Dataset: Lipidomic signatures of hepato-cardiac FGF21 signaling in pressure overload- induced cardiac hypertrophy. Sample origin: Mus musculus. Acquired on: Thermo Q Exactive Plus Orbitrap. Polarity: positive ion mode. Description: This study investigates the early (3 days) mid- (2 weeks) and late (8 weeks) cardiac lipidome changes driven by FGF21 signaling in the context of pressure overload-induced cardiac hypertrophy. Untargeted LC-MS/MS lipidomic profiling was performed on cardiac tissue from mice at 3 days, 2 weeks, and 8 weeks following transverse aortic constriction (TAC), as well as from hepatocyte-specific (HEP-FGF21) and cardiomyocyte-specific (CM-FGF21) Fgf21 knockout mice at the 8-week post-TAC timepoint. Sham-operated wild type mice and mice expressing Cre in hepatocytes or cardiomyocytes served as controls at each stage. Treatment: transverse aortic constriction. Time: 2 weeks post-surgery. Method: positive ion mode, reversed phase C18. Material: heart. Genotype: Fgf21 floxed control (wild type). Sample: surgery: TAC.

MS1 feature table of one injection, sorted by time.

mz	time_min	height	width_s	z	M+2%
502.411	14.48	1.2e5	34	-	-
402.248	14.48	1.2e5	74	-	-
416.264	14.48	1.1e5	77	-	-
430.316	14.48	1.1e5	104	-	-
251.196	14.48	1.1e5	30	-	-
183.101	14.48	1.0e5	176	-	-
330.227	14.48	9.1e4	76	-	-
444.332	14.48	8.8e4	32	-	-
486.343	14.48	7.4e4	40	-	-
695.504	14.51	1.1e6	7	1	11
515.424	14.51	3.1e5	44	-	-
696.614	14.51	1.8e5	6	-	-
344.243	14.51	1.4e5	147	-	-
444.295	14.51	1.2e5	104	-	-
546.400	14.51	1.1e5	106	-	-
208.133	14.51	1.0e5	325	-	-
408.295	14.51	9.1e4	69	-	-
356.243	14.51	8.9e4	74	-	-
492.405	14.51	7.0e4	46	-	-
647.558	14.52	2.8e5	5	-	-
392.264	14.52	1.5e5	124	-	-
880.679	14.52	1.3e5	9	-	-
358.258	14.52	1.3e5	142	-	-
722.630	14.52	9.4e4	7	-	-
788.653	14.52	7.9e4	5	-	-
182.190	14.52	7.4e4	263	-	-
213.190	14.54	1.4e5	30	-	-
854.746	14.54	7.0e4	6	-	-
225.209	14.56	4.7e5	33	1	-
180.138	14.56	1.5e5	176	-	-
785.753	14.56	9.3e4	6	-	-
930.813	14.56	8.1e4	10	1	-
795.629	14.57	1.5e6	4	1	-
211.193	14.57	4.0e5	33	-	-
888.765	14.57	8.8e4	17	-	-
252.228	14.57	8.3e4	28	-	-
843.731	14.59	8.2e5	12	1	16
803.595	14.59	1.2e5	4	1	-
868.677	14.59	8.8e4	5	-	-
782.617	14.59	7.7e4	3	-	-
865.713	14.59	7.4e4	4	-	-
921.755	14.59	7.4e4	7	-	-
414.285	14.59	6.8e4	64	-	-
799.643	14.60	7.0e5	9	1	-
638.645	14.60	3.7e5	4	1	-
825.651	14.60	1.2e5	4	-	-
894.693	14.60	9.2e4	5	-	-
316.211	14.60	7.9e4	76	-	-
238.212	14.60	7.5e4	26	-	-
608.634	14.61	4.2e5	4	-	-
348.238	14.61	1.5e5	95	-	-
179.107	14.61	9.8e4	145	-	-
846.695	14.63	1.3e6	11	1	16
366.248	14.63	1.4e5	60	-	-
422.275	14.63	9.2e4	70	-	-
211.133	14.63	9.1e4	137	-	-
1486.975	14.63	8.1e4	6	-	-
374.217	14.63	7.1e4	72	-	-
1495.962	14.66	7.5e5	7	1	-
672.625	14.66	4.8e5	5	-	-
577.519	14.66	4.2e5	7	-	-
464.322	14.66	1.2e5	40	-	-
404.300	14.66	1.1e5	72	-	-
400.269	14.66	1.0e5	118	-	-
506.332	14.66	1.0e5	65	-	-
267.159	14.66	1.0e5	76	-	-
446.275	14.66	1.0e5	74	-	-
458.311	14.66	1.0e5	73	-	-
922.726	14.66	9.7e4	6	-	-
473.377	14.66	8.6e4	31	-	-
811.605	14.66	8.4e4	11	-	-
518.332	14.66	8.1e4	37	-	-
416.214	14.66	7.4e4	6	-	-
786.700	14.69	1.4e6	10	1	9
684.613	14.69	1.4e6	8	1	-
800.716	14.69	6.1e5	10	1	-
758.669	14.69	4.8e5	6	-	-
726.660	14.69	4.4e5	8	-	-
744.653	14.69	2.0e5	12	-	-
420.259	14.69	1.2e5	145	-	-
502.337	14.69	9.9e4	72	-	-
386.290	14.69	9.7e4	88	-	-
334.185	14.69	9.5e4	88	-	-
336.201	14.69	8.9e4	7	-	-
476.285	14.69	8.7e4	24	-	-
246.242	14.69	8.2e4	69	-	-
472.327	14.69	8.0e4	48	-	-
392.287	14.69	6.7e4	59	-	-
752.676	14.73	7.9e5	6	-	-
676.659	14.73	3.1e5	10	-	-
516.427	14.73	1.3e5	28	-	-
370.258	14.73	1.2e5	108	-	-
386.253	14.73	1.0e5	134	-	-
762.660	14.76	8.5e5	6	1	-
621.488	14.76	6.3e5	17	1	-
1438.972	14.76	5.6e5	8	1	-
1462.973	14.76	5.1e5	12	1	-
571.472	14.76	4.4e5	14	-	-
888.707	14.76	1.8e5	16	-	-
916.796	14.76	1.3e5	16	-	-
